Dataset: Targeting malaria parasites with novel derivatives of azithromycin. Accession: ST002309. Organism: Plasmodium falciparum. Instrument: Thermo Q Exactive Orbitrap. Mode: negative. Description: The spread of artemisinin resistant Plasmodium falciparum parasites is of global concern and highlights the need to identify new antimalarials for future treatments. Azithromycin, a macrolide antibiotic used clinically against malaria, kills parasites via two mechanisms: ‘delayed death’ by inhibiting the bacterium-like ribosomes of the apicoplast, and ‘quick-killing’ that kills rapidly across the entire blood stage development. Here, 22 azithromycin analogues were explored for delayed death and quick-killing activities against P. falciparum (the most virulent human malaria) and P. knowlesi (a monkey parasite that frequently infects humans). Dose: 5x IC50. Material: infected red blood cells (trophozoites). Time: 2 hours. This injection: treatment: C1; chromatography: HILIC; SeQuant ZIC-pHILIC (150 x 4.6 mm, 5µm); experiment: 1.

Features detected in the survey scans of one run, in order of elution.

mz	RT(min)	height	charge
966.763	12.18	3.4e4	-
372.225	12.19	5.6e4	-
811.761	12.19	5.0e4	-
227.065	12.19	4.6e4	-
1071.975	12.19	3.8e4	-
875.731	12.19	3.7e4	-
213.115	12.19	3.6e4	-
245.114	12.21	1.5e5	-
1142.616	12.21	6.9e4	-
100.998	12.21	5.3e4	-
188.967	12.21	4.8e4	-
931.190	12.21	4.3e4	-
547.828	12.21	3.8e4	-
813.734	12.23	9.1e4	-
992.688	12.23	4.9e4	-
682.123	12.23	4.1e4	-
758.774	12.24	8.6e4	-
282.084	12.24	5.7e4	-
155.021	12.24	4.7e4	-
809.789	12.24	4.5e4	-
717.444	12.24	4.2e4	-
359.157	12.26	6.4e4	-
1001.332	12.26	3.7e4	-
205.083	12.27	2.4e5	-
825.227	12.27	5.9e4	-
100.993	12.27	5.1e4	-
782.077	12.27	4.1e4	-
932.692	12.27	3.9e4	-
951.189	12.27	3.7e4	-
893.770	12.27	3.6e4	-
560.316	12.29	7.5e4	-
641.824	12.29	7.4e4	-
792.244	12.29	6.2e4	-
772.746	12.29	5.1e4	-
251.115	12.31	1.8e5	1
451.878	12.31	4.2e4	-
878.210	12.31	3.9e4	-
537.913	12.31	3.4e4	-
114.056	12.32	2.2e5	1
198.038	12.32	5.2e4	-
